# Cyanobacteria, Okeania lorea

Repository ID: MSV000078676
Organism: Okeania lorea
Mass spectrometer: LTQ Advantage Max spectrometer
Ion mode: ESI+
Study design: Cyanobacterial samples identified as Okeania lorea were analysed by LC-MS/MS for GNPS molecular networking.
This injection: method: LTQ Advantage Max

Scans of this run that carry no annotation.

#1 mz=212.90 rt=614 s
    97.0469 = 71
    109.0749 = 46
    117.0129 = 16
    142.1458 = 100
    142.9898 = 17
    154.1483 = 16
    157.0808 = 29
    166.1851 = 14
    170.1982 = 56
    171.1371 = 46
    172.1051 = 21
    176.9987 = 14
    180.2206 = 57
    185.1137 = 88
    188.7963 = 33
    195.0755 = 100
    198.0374 = 41
    203.0038 = 54

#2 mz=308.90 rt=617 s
    170.8263 = 4
    177.0083 = 21
    189.0292 = 4
    207.1111 = 11
    210.0133 = 8
    219.1301 = 15
    225.1699 = 10
    230.1628 = 12
    234.1145 = 6
    248.8566 = 6
    252.2351 = 19
    262.7654 = 25
    280.3420 = 4
    289.7179 = 6
    290.7924 = 100
    296.8043 = 17
    299.2959 = 5
    303.2777 = 6

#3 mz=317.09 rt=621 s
    158.1786 = 9
    165.9491 = 17
    182.0782 = 4
    193.8647 = 45
    217.0896 = 7
    230.8529 = 5
    234.9454 = 5
    243.0417 = 7
    256.2092 = 6
    270.7157 = 29
    274.2235 = 4
    285.8380 = 13
    286.9816 = 9
    289.0461 = 28
    297.7647 = 19
    299.2447 = 100
    300.7608 = 5
    308.2159 = 7

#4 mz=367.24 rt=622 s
    137.0043 = 2
    195.0397 = 8
    207.1702 = 2
    234.9474 = 5
    250.8314 = 4
    253.1182 = 8
    269.3149 = 3
    273.0234 = 4
    281.2097 = 11
    291.1046 = 4
    309.1519 = 3
    331.1296 = 20
    347.1089 = 2
    349.1324 = 100
    365.3248 = 4

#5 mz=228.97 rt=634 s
    100.0091 = 6
    103.1334 = 5
    106.0723 = 15
    108.0390 = 14
    130.1158 = 12
    144.8992 = 9
    151.0682 = 36
    157.1926 = 21
    169.1783 = 25
    176.8528 = 13
    182.9520 = 5
    185.7869 = 16
    186.9086 = 7
    201.2550 = 100
    202.1971 = 28
    211.1849 = 67
    212.1409 = 14
    214.2721 = 37

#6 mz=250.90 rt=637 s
    105.1025 = 52
    109.0361 = 59
    119.1031 = 25
    133.1756 = 89
    135.0781 = 81
    139.1276 = 43
    141.1342 = 69
    174.0812 = 29
    181.0686 = 33
    187.0048 = 41
    195.1552 = 31
    198.8251 = 44
    205.1411 = 20
    223.2165 = 55
    229.9734 = 28
    232.0133 = 18
    233.1153 = 32
    243.9420 = 100

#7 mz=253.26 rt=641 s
    80.9908 = 3
    119.1358 = 6
    141.0176 = 5
    146.9842 = 13
    157.1455 = 3
    183.0932 = 5
    195.0360 = 8
    197.1529 = 10
    200.9922 = 9
    203.1436 = 100
    206.1640 = 5
    210.2201 = 8
    218.8791 = 15
    225.1617 = 11
    234.0067 = 3
    235.1435 = 58
    239.1703 = 3
    244.2799 = 6

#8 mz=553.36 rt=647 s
    226.1583 = 11
    231.0714 = 9
    332.2546 = 11
    361.8692 = 17
    370.0741 = 17
    390.0972 = 15
    391.2264 = 15
    392.2967 = 14
    440.1248 = 19
    464.1425 = 11
    484.4673 = 26
    504.1003 = 10
    508.4989 = 49
    516.8846 = 22
    520.7221 = 9
    523.5615 = 19
    534.9125 = 100
    535.7128 = 19

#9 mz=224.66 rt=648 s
    104.9847 = 19
    121.0489 = 14
    140.0518 = 29
    140.9176 = 10
    168.0487 = 100
    176.8315 = 8
    182.1659 = 16
    196.1904 = 51
    200.0048 = 26
    206.2090 = 24
    207.2425 = 40
    207.9344 = 6
    208.9604 = 28
    210.2351 = 15
    213.0635 = 31

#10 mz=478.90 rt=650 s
    204.2494 = 6
    260.1673 = 4
    270.1071 = 9
    270.9661 = 13
    332.9254 = 3
    333.8660 = 100
    349.9399 = 3
    366.0843 = 4
    370.6687 = 4
    396.3197 = 4
    414.7305 = 3
    419.3195 = 5
    434.1794 = 19
    435.2894 = 4
    436.1382 = 4
    456.7480 = 5
    459.9523 = 7
    460.9144 = 21

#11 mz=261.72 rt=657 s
    114.8945 = 14
    144.8746 = 69
    147.1511 = 70
    156.9088 = 19
    178.1636 = 11
    189.9808 = 39
    198.0543 = 30
    203.1325 = 29
    206.8180 = 100
    233.1029 = 85
    234.2523 = 67
    243.1371 = 72
    244.8442 = 36

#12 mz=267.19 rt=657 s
    185.0752 = 5
    187.2408 = 2
    197.0978 = 7
    200.9402 = 4
    203.1908 = 4
    209.0203 = 3
    211.2434 = 7
    221.1195 = 10
    222.0509 = 3
    224.2384 = 3
    225.2674 = 5
    238.7332 = 8
    249.1147 = 100
    264.3277 = 5

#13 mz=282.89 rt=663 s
    113.1055 = 4
    130.8866 = 3
    133.9770 = 6
    145.1393 = 6
    160.9658 = 4
    171.1923 = 7
    218.8911 = 3
    225.2117 = 4
    226.9842 = 10
    232.2932 = 4
    233.0009 = 16
    236.1575 = 5
    239.8745 = 5
    250.2626 = 20
    251.1086 = 100
    257.0738 = 6
    265.1582 = 22
    274.2630 = 6

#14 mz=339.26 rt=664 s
    217.1411 = 78
    293.0607 = 15
    311.0446 = 100
    321.0376 = 8
    321.9297 = 2

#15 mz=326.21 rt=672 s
    135.9509 = 4
    198.1638 = 15
    204.0338 = 11
    204.9393 = 12
    237.7686 = 5
    256.0482 = 10
    256.8073 = 2
    268.1851 = 7
    275.9424 = 11
    280.1258 = 6
    284.0826 = 15
    290.1354 = 26
    297.7946 = 5
    299.0519 = 15
    308.1697 = 100
    310.8290 = 5

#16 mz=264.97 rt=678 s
    107.1419 = 64
    118.1062 = 29
    131.0793 = 37
    145.0885 = 71
    154.1663 = 9
    154.8646 = 31
    164.0161 = 11
    175.1812 = 28
    181.0228 = 22
    187.1764 = 37
    193.1041 = 34
    193.7772 = 7
    223.1566 = 27
    234.1523 = 9
    239.1751 = 71
    241.8979 = 21
    246.2144 = 11
    246.8249 = 100

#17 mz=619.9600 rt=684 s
    232.8724 = 13
    291.1976 = 16
    334.3591 = 23
    346.1956 = 9
    390.3363 = 9
    394.1966 = 13
    455.0002 = 13
    459.0735 = 11
    472.3900 = 13
    473.0993 = 100
    491.0903 = 84
    507.4143 = 12
    518.8962 = 9
    545.3736 = 9
    574.4404 = 10
    587.0562 = 13
    601.0363 = 16
    602.0720 = 38

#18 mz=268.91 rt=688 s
    123.0591 = 10
    143.1399 = 18
    147.1439 = 16
    159.1480 = 69
    175.0206 = 24
    180.8072 = 50
    186.2308 = 15
    199.1841 = 40
    200.7802 = 30
    207.9936 = 16
    209.2512 = 11
    210.7773 = 28
    212.8414 = 29
    222.0765 = 26
    239.8713 = 87
    246.1436 = 22
    252.1182 = 14
    253.8388 = 100

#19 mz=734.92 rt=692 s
    290.7287 = 2
    425.6620 = 2
    569.7272 = 2
    587.5294 = 39
    588.1741 = 100
    588.9739 = 3
    604.3283 = 3
    604.9807 = 5
    715.5717 = 3
    716.1975 = 11
    717.1404 = 3

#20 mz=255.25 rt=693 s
    93.0203 = 3
    95.1329 = 19
    108.9740 = 20
    121.0712 = 9
    123.0246 = 6
    135.0333 = 14
    149.0970 = 81
    205.2057 = 100
    227.2572 = 5

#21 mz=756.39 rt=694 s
    437.9439 = 14
    465.3500 = 11
    483.2633 = 12
    485.2064 = 10
    509.1002 = 21
    526.5863 = 12
    527.2861 = 68
    580.4231 = 13
    624.1687 = 78
    625.1721 = 14
    694.2728 = 18
    711.6025 = 13
    712.3439 = 100
    713.3086 = 16
    721.3904 = 15
    737.5194 = 19
    738.3933 = 74
    739.3199 = 36

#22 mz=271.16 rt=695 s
    109.1306 = 22
    133.0004 = 29
    135.0312 = 20
    142.9743 = 15
    155.0237 = 35
    158.1823 = 19
    161.1998 = 19
    170.9533 = 18
    177.1214 = 26
    201.2374 = 31
    203.2045 = 100
    210.8612 = 51
    215.2706 = 16
    225.2344 = 39
    243.0304 = 40
    253.1091 = 90
    254.0024 = 31
    262.1446 = 29

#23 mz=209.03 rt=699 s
    67.0712 = 5
    71.0054 = 2
    79.0078 = 2
    87.1092 = 2
    124.1414 = 3
    125.1182 = 2
    132.0858 = 3
    136.8603 = 4
    139.1561 = 24
    155.9455 = 8
    163.2037 = 10
    163.9036 = 6
    167.1453 = 27
    180.9399 = 17
    191.1083 = 8
    192.8157 = 4
    194.1189 = 10
    209.0305 = 100

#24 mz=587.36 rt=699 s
    275.0364 = 61
    277.0724 = 100
    332.8541 = 2
    335.1846 = 4
    348.2668 = 2
    349.8992 = 3
    487.4962 = 2
    489.2272 = 36
    494.6705 = 5
    495.3025 = 12
    517.1248 = 27
    568.3720 = 3
    569.1946 = 15

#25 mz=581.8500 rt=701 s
    340.1581 = 16
    343.3960 = 23
    393.9759 = 16
    395.1051 = 18
    398.9772 = 16
    415.0632 = 21
    419.1314 = 17
    436.8651 = 19
    440.8476 = 16
    521.3167 = 36
    523.1360 = 24
    526.0265 = 20
    543.3701 = 31
    545.0840 = 32
    545.8185 = 23
    548.9839 = 18
    562.8456 = 100
    563.7258 = 37

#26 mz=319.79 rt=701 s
    145.0204 = 41
    163.1174 = 5
    182.0797 = 6
    215.0589 = 6
    217.0187 = 12
    236.0316 = 11
    245.2222 = 5
    258.2988 = 19
    259.0951 = 18
    261.2087 = 9
    263.0818 = 11
    273.2951 = 12
    281.3269 = 6
    283.1252 = 29
    284.0182 = 15
    289.0859 = 23
    292.0221 = 43
    302.1191 = 100

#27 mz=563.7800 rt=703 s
    310.1405 = 14
    384.1777 = 9
    387.1182 = 9
    403.3587 = 17
    404.0000 = 14
    414.8600 = 7
    418.7826 = 53
    425.0352 = 8
    434.0595 = 19
    458.9043 = 9
    491.8611 = 10
    505.0159 = 10
    517.0815 = 22
    527.2773 = 35
    528.3574 = 16
    544.0622 = 16
    545.0468 = 100
    546.1363 = 48

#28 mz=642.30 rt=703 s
    313.1601 = 14
    384.2783 = 15
    464.7057 = 4
    465.3379 = 6
    467.2795 = 3
    483.2306 = 15
    485.3243 = 10
    509.2869 = 31
    526.6430 = 15
    527.3400 = 80
    561.8632 = 9
    580.0679 = 11
    588.1174 = 3
    597.6719 = 15
    598.2750 = 100
    606.3112 = 3
    623.4154 = 9
    624.2079 = 91

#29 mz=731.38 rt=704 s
    259.2832 = 2
    418.7338 = 5
    419.3943 = 5
    421.2776 = 12
    569.1057 = 8
    586.7733 = 32
    587.4788 = 100
    632.9891 = 4
    713.3462 = 9

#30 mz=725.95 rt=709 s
    447.3493 = 26
    468.2888 = 35
    592.2427 = 35
    595.5660 = 28
    596.3517 = 64
    609.3881 = 44
    635.1349 = 45
    643.8455 = 55
    654.3031 = 41
    661.4946 = 34
    663.1168 = 32
    667.4041 = 29
    680.8315 = 50
    691.9797 = 94
    693.1292 = 37
    706.5643 = 66
    707.3101 = 89
    708.1039 = 100

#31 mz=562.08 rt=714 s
    275.0866 = 31
    277.1665 = 13
    298.1523 = 16
    318.8235 = 15
    360.9321 = 20
    397.7509 = 10
    418.1976 = 16
    430.1234 = 23
    473.0382 = 20
    479.5015 = 18
    490.9081 = 13
    502.6635 = 12
    507.8683 = 22
    517.1323 = 94
    525.3901 = 36
    542.6561 = 12
    543.4825 = 51
    544.2642 = 100

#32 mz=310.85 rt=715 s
    104.9292 = 32
    118.9257 = 12
    141.0678 = 19
    148.1896 = 13
    186.1257 = 35
    202.9917 = 15
    215.2197 = 13
    221.1318 = 27
    222.8919 = 26
    226.0370 = 23
    229.8114 = 14
    235.7898 = 13
    248.2110 = 35
    259.2911 = 14
    266.9918 = 21
    280.1902 = 19
    289.1922 = 100
    296.2620 = 18

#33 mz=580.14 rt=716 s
    352.8357 = 16
    372.9237 = 24
    394.1401 = 23
    419.2698 = 29
    420.7102 = 15
    451.0038 = 32
    464.3925 = 17
    466.0922 = 16
    492.1199 = 20
    515.3876 = 16
    519.1760 = 17
    532.9672 = 22
    535.1804 = 20
    543.1663 = 35
    544.0837 = 23
    548.3928 = 35
    560.9814 = 100
    562.0215 = 23

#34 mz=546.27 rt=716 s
    289.3272 = 26
    294.0948 = 28
    312.2987 = 37
    348.1097 = 22
    375.7596 = 21
    428.7118 = 35
    430.0188 = 29
    431.0854 = 46
    455.9879 = 24
    457.1641 = 28
    460.0185 = 32
    479.8379 = 80
    492.3505 = 60
    508.7574 = 34
    510.0099 = 78
    522.1235 = 29
    524.4127 = 26
    528.0721 = 100

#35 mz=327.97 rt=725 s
    142.8192 = 31
    146.0564 = 57
    148.1827 = 31
    171.2112 = 29
    205.1827 = 32
    214.1014 = 27
    217.1310 = 57
    225.0569 = 46
    227.9444 = 52
    233.2305 = 43
    282.2916 = 23
    290.9543 = 68
    309.1561 = 57
    310.2678 = 100
    311.1031 = 23
    313.0577 = 36
    318.3112 = 35
    318.9129 = 36

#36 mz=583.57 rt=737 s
    355.1174 = 23
    391.6825 = 13
    404.0614 = 16
    407.4342 = 16
    437.4470 = 31
    438.2440 = 14
    465.1311 = 14
    465.9050 = 14
    469.1840 = 19
    505.1120 = 26
    508.2086 = 23
    521.0302 = 34
    527.4838 = 28
    546.8418 = 37
    551.2926 = 34
    560.3806 = 26
    565.1055 = 100
    566.4685 = 58

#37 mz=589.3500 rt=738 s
    274.9680 = 48
    277.0650 = 100
    337.3167 = 2
    488.5231 = 2
    489.3000 = 35
    496.7686 = 4
    497.3867 = 10
    552.8779 = 2
    571.1418 = 14

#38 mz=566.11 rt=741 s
    199.1427 = 33
    327.1563 = 49
    367.9609 = 42
    403.3048 = 82
    406.2910 = 48
    414.0791 = 40
    428.8675 = 58
    435.2717 = 62
    452.7211 = 46
    468.4374 = 37
    474.1617 = 38
    490.2924 = 33
    507.1999 = 37
    515.4175 = 38
    529.7900 = 69
    540.5371 = 33
    547.0475 = 100
    547.9337 = 77

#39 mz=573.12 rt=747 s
    246.2820 = 33
    413.0136 = 25
    440.1227 = 13
    440.9967 = 100
    458.9795 = 2
    554.8357 = 13
    556.0074 = 99

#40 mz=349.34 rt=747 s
    207.2455 = 4
    232.9955 = 21
    234.0137 = 4
    251.0023 = 19
    261.2466 = 5
    262.8618 = 3
    267.1459 = 4
    267.7599 = 3
    277.1390 = 7
    279.0400 = 21
    287.3531 = 2
    291.0971 = 7
    295.9541 = 5
    305.3403 = 5
    313.1870 = 4
    330.9922 = 100
    331.6913 = 3
    338.1937 = 4

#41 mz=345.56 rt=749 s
    137.0403 = 7
    155.1235 = 8
    180.0880 = 10
    212.1698 = 10
    244.2656 = 7
    245.2489 = 13
    258.7505 = 17
    271.2962 = 18
    273.1647 = 19
    285.7656 = 38
    287.1213 = 46
    298.9182 = 16
    301.0963 = 11
    316.2872 = 20
    317.2291 = 19
    326.8459 = 100
    330.1015 = 39
    331.3900 = 67

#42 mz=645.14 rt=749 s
    527.1561 = 4
    528.2291 = 3
    541.1523 = 4
    553.4446 = 3
    570.7153 = 4
    571.3196 = 31
    572.1613 = 35
    585.0887 = 13
    595.3276 = 3
    596.1892 = 2
    599.1223 = 30
    600.8244 = 35
    601.4338 = 100
    613.0876 = 5
    626.7094 = 7

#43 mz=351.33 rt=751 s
    235.1787 = 32
    251.0462 = 6
    253.1856 = 15
    255.0920 = 3
    263.0289 = 4
    280.9876 = 52
    297.1552 = 3
    315.1163 = 8
    320.1422 = 3
    329.3311 = 5
    331.3506 = 6
    332.6556 = 47
    333.3220 = 100
    336.1075 = 3
    337.2328 = 8
    345.2166 = 5
    348.4274 = 8
    349.4248 = 20

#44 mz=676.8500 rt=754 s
    317.9622 = 52
    333.6572 = 34
    347.3680 = 29
    350.2426 = 73
    532.6949 = 47
    547.6260 = 26
    553.9009 = 32
    560.0151 = 28
    577.8848 = 37
    580.1138 = 27
    592.2272 = 37
    601.1617 = 26
    603.7363 = 71
    614.6096 = 100
    630.2329 = 79
    654.9065 = 32
    657.9850 = 27
    658.8831 = 82

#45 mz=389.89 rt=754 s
    127.9120 = 6
    162.8791 = 3
    205.0583 = 4
    221.2807 = 7
    234.1712 = 5
    236.9313 = 4
    241.2415 = 3
    257.1251 = 6
    271.9504 = 3
    291.2000 = 3
    304.8556 = 4
    319.1931 = 4
    326.0769 = 4
    351.0741 = 6
    357.0121 = 6
    371.2657 = 100
    372.3026 = 31
    388.3810 = 6

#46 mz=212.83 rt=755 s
    80.9882 = 9
    130.0190 = 55
    151.0220 = 20
    151.9652 = 42
    157.1485 = 13
    164.9670 = 7
    168.9407 = 32
    171.0848 = 100
    195.1454 = 19
    197.1833 = 60
    197.9817 = 5

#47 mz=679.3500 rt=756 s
    276.8488 = 6
    280.9530 = 5
    349.6664 = 7
    350.2678 = 16
    351.0225 = 100
    353.0180 = 6
    361.8398 = 7
    363.7208 = 17
    364.6598 = 7
    366.9183 = 7
    367.8985 = 10
    506.7050 = 10
    566.2222 = 7
    577.1907 = 5
    642.6353 = 11
    659.7426 = 7
    660.3865 = 20
    661.0725 = 25

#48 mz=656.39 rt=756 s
    293.1399 = 17
    413.0514 = 30
    423.9376 = 17
    476.8896 = 19
    497.5178 = 17
    509.5692 = 34
    539.3555 = 19
    543.3138 = 21
    587.3137 = 36
    594.3593 = 13
    612.2957 = 82
    621.4426 = 20
    623.8044 = 22
    624.4730 = 52
    636.8546 = 28
    637.7284 = 25
    638.5579 = 100
    639.3289 = 78

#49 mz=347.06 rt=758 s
    195.1528 = 31
    239.7975 = 28
    277.0288 = 5
    279.3038 = 11
    284.1859 = 8
    289.2268 = 5
    302.8680 = 9
    314.7761 = 5
    317.9954 = 5
    319.0699 = 32
    320.1222 = 13
    324.8256 = 9
    328.1063 = 11
    329.2703 = 100
    330.2307 = 9
    332.1718 = 16
    333.0278 = 11
    344.9773 = 8

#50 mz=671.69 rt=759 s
    307.1129 = 6
    315.7644 = 28
    363.4084 = 27
    380.7654 = 11
    408.8820 = 8
    503.6931 = 9
    507.8405 = 6
    541.9890 = 8
    545.5139 = 16
    579.5732 = 17
    610.4882 = 14
    627.6086 = 10
    629.0973 = 6
    635.2537 = 21
    638.0024 = 9
    640.4761 = 12
    642.0155 = 6
    653.0216 = 100

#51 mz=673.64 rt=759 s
    225.7794 = 10
    244.0541 = 9
    311.2023 = 10
    356.0189 = 11
    499.0910 = 11
    534.1254 = 11
    538.4386 = 12
    569.4640 = 29
    570.1682 = 7
    599.9214 = 24
    614.3190 = 21
    627.0485 = 19
    628.7766 = 15
    629.4749 = 100
    630.3237 = 42
    641.0440 = 10
    655.1414 = 33
    656.1549 = 13

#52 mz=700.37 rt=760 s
    293.2939 = 23
    326.9942 = 20
    367.4407 = 42
    369.9274 = 57
    370.9736 = 100
    444.5137 = 19
    466.0824 = 20
    484.2316 = 22
    496.1923 = 34
    537.4879 = 31
    567.9306 = 29
    570.3365 = 23
    585.6018 = 31
    587.5457 = 22
    625.2661 = 33
    655.9738 = 28
    681.6117 = 98
    691.2189 = 24

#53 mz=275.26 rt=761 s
    91.0156 = 25
    105.1318 = 53
    119.0404 = 50
    131.0449 = 43
    132.9819 = 67
    145.1032 = 56
    147.0555 = 96
    157.0658 = 24
    159.1130 = 83
    161.1343 = 45
    171.1247 = 19
    173.0624 = 58
    175.0391 = 21
    197.0817 = 31
    229.2230 = 26
    233.1865 = 18
    239.1768 = 63
    257.2623 = 100

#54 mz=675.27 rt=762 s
    342.4174 = 13
    371.2586 = 31
    461.9467 = 12
    510.1938 = 14
    531.1678 = 19
    550.0685 = 15
    561.7805 = 35
    601.3884 = 12
    602.3674 = 27
    615.1553 = 35
    629.8576 = 100
    631.0350 = 38
    631.8330 = 59
    638.9958 = 42
    643.2992 = 16
    655.7784 = 15
    656.5060 = 15
    657.4872 = 38

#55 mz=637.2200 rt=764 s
    308.0929 = 22
    395.0584 = 11
    397.1782 = 12
    410.1436 = 22
    476.6928 = 14
    519.2506 = 28
    522.7203 = 31
    543.6621 = 16
    557.2572 = 14
    565.2736 = 26
    574.9452 = 51
    579.0915 = 13
    593.2685 = 28
    600.9545 = 7
    604.2985 = 7
    605.0526 = 18
    619.0453 = 100
    619.9614 = 7

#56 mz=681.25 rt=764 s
    316.3491 = 5
    326.8200 = 4
    330.9312 = 5
    331.9604 = 9
    333.8626 = 8
    350.0826 = 9
    351.0355 = 64
    352.0151 = 100
    353.0585 = 29
    364.2986 = 5
    366.3063 = 15
    562.7540 = 3
    563.6407 = 11
    564.9675 = 3
    643.5437 = 5
    644.4093 = 6
    661.8948 = 30
    663.0586 = 10

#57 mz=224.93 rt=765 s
    111.0660 = 24
    158.9848 = 34
    179.0608 = 84
    181.9067 = 13
    195.2090 = 24
    196.9931 = 81
    207.0454 = 23
    209.0387 = 20
    210.0077 = 100
    219.0974 = 84

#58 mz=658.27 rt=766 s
    239.0855 = 3
    271.9212 = 7
    272.8214 = 4
    294.7267 = 4
    297.2332 = 5
    390.9032 = 11
    472.9796 = 6
    497.1933 = 3
    500.8215 = 8
    525.6453 = 7
    568.6241 = 7
    570.3323 = 9
    591.8585 = 8
    613.3109 = 57
    614.3939 = 100
    622.1208 = 14
    639.8228 = 72
    640.4801 = 4

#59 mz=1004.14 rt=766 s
    628.0439 = 47
    675.3209 = 55
    835.0607 = 4
    842.2941 = 8
    846.4797 = 26
    861.3887 = 38
    869.2122 = 24
    904.8534 = 42
    940.3070 = 30
    944.9076 = 39
    972.2875 = 100
    984.7920 = 12
    985.5262 = 25

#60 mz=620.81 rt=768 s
    343.0532 = 6
    348.9534 = 5
    352.3767 = 26
    358.1680 = 12
    366.7012 = 14
    374.4263 = 5
    376.2707 = 16
    472.8732 = 16
    486.7588 = 8
    491.0001 = 57
    500.2594 = 12
    508.1102 = 49
    560.2445 = 5
    561.3624 = 11
    584.8900 = 23
    589.1586 = 30
    602.0751 = 42
    603.1422 = 100

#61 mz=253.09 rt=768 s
    81.0874 = 24
    121.1451 = 7
    133.1163 = 4
    173.1794 = 7
    197.1594 = 80
    202.0044 = 9
    203.1435 = 100
    207.1830 = 24
    211.0212 = 11
    223.0637 = 10
    224.1336 = 7
    225.0985 = 54
    234.8345 = 54
    236.2945 = 18
    237.8654 = 11

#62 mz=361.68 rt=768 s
    136.0906 = 15
    176.0094 = 13
    177.0541 = 14
    200.0023 = 18
    219.9428 = 40
    230.9798 = 26
    240.1820 = 12
    256.2935 = 23
    291.8598 = 19
    299.0951 = 16
    302.7597 = 11
    315.3324 = 19
    316.0360 = 16
    317.3071 = 13
    334.3573 = 26
    343.3705 = 100
    344.0673 = 38
    352.0349 = 35

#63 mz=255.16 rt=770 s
    93.0388 = 3
    94.9955 = 16
    107.1337 = 3
    109.0312 = 28
    121.0825 = 6
    135.0833 = 12
    163.0866 = 4
    171.9807 = 2
    199.0938 = 3
    205.1165 = 100
    227.1481 = 26
    237.0591 = 7
    239.9604 = 6

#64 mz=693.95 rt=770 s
    283.8270 = 23
    365.0156 = 100
    366.6905 = 21
    367.3088 = 32
    395.1627 = 25
    441.0499 = 42
    455.3441 = 42
    525.4933 = 55
    544.3956 = 32
    554.4219 = 20
    578.8366 = 21
    581.9016 = 37
    643.3365 = 46
    649.5303 = 43
    657.4050 = 56
    662.7111 = 66
    664.2461 = 20
    675.3484 = 83

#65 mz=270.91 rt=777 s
    107.0271 = 14
    120.9973 = 7
    135.0948 = 31
    143.9879 = 17
    153.0648 = 7
    158.0661 = 8
    170.9464 = 21
    173.1092 = 16
    175.9803 = 9
    189.0246 = 13
    195.8495 = 17
    202.7587 = 13
    214.9639 = 14
    229.0956 = 89
    234.7840 = 6
    243.2237 = 80
    253.0809 = 100
    256.0789 = 45

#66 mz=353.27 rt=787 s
    178.1471 = 4
    211.1975 = 5
    222.1314 = 3
    234.9669 = 43
    252.7861 = 6
    253.8799 = 4
    271.1176 = 5
    275.2752 = 4
    278.0033 = 3
    282.2231 = 15
    283.2538 = 3
    292.8845 = 11
    311.3421 = 4
    319.1064 = 6
    334.3828 = 19
    335.1548 = 100
    343.6924 = 5
    351.7456 = 6

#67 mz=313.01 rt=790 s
    140.1410 = 19
    141.0146 = 11
    188.0278 = 43
    210.9512 = 21
    217.0019 = 32
    257.0828 = 20
    267.2610 = 36
    274.7030 = 7
    277.2043 = 72
    283.2957 = 28
    289.9442 = 31
    295.2735 = 100
    295.9670 = 14

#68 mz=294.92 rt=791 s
    141.9739 = 3
    147.1339 = 2
    157.8989 = 3
    159.0278 = 7
    172.7986 = 2
    194.0755 = 4
    216.2716 = 9
    234.7406 = 5
    236.8773 = 5
    252.8069 = 2
    266.7285 = 9
    276.9818 = 100
    277.8763 = 3
    280.1626 = 12
    293.1137 = 4

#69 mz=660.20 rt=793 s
    316.1255 = 12
    382.9963 = 11
    438.0353 = 14
    515.0935 = 16
    515.8929 = 35
    558.4147 = 29
    559.9359 = 26
    596.0900 = 20
    605.6866 = 9
    613.2158 = 26
    614.7850 = 13
    615.4660 = 55
    616.6475 = 14
    620.7473 = 19
    623.1904 = 8
    630.4042 = 14
    640.9735 = 100
    642.1488 = 10

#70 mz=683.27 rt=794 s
    268.9807 = 35
    333.7959 = 40
    345.4063 = 29
    351.1439 = 56
    352.1885 = 48
    365.2689 = 82
    367.2654 = 27
    368.2733 = 94
    369.2796 = 100
    370.0465 = 45
    431.2414 = 38
    522.8844 = 22
    564.7916 = 36
    627.7280 = 22
    646.4673 = 27
    650.9490 = 31
    663.9783 = 43
    665.1545 = 75

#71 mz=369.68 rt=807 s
    136.0353 = 34
    222.2135 = 50
    239.1106 = 60
    243.7375 = 34
    256.9878 = 19
    268.0124 = 25
    282.7830 = 49
    289.0092 = 20
    300.2917 = 33
    303.9792 = 39
    323.1174 = 51
    326.9336 = 25
    333.0007 = 42
    340.8911 = 22
    346.0067 = 24
    350.3817 = 62
    351.2382 = 100
    365.3044 = 60

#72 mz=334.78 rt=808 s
    128.1442 = 19
    152.1756 = 28
    177.2032 = 30
    179.1739 = 6
    237.0191 = 11
    246.2669 = 10
    247.1793 = 8
    263.2015 = 11
    274.2904 = 24
    277.1490 = 7
    291.3588 = 15
    293.0062 = 19
    297.9226 = 20
    298.9846 = 8
    306.1940 = 10
    307.1146 = 16
    315.9498 = 100
    316.9474 = 54

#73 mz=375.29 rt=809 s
    166.0924 = 2
    207.0673 = 4
    217.0188 = 4
    231.1926 = 2
    257.1756 = 7
    259.1481 = 35
    274.2419 = 2
    277.0186 = 34
    304.9207 = 28
    317.1818 = 2
    328.9198 = 3
    338.9987 = 7
    347.0665 = 26
    350.8246 = 4
    357.2953 = 100
    371.7632 = 4

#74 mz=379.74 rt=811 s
    204.2584 = 28
    210.8854 = 39
    217.1901 = 56
    248.9380 = 27
    251.1339 = 59
    262.9777 = 45
    283.1434 = 34
    289.1259 = 27
    317.2044 = 24
    319.0783 = 45
    323.1142 = 33
    332.9152 = 86
    343.2548 = 43
    347.3893 = 100
    361.0268 = 96
    361.9888 = 23
    370.3347 = 58
    378.1150 = 35
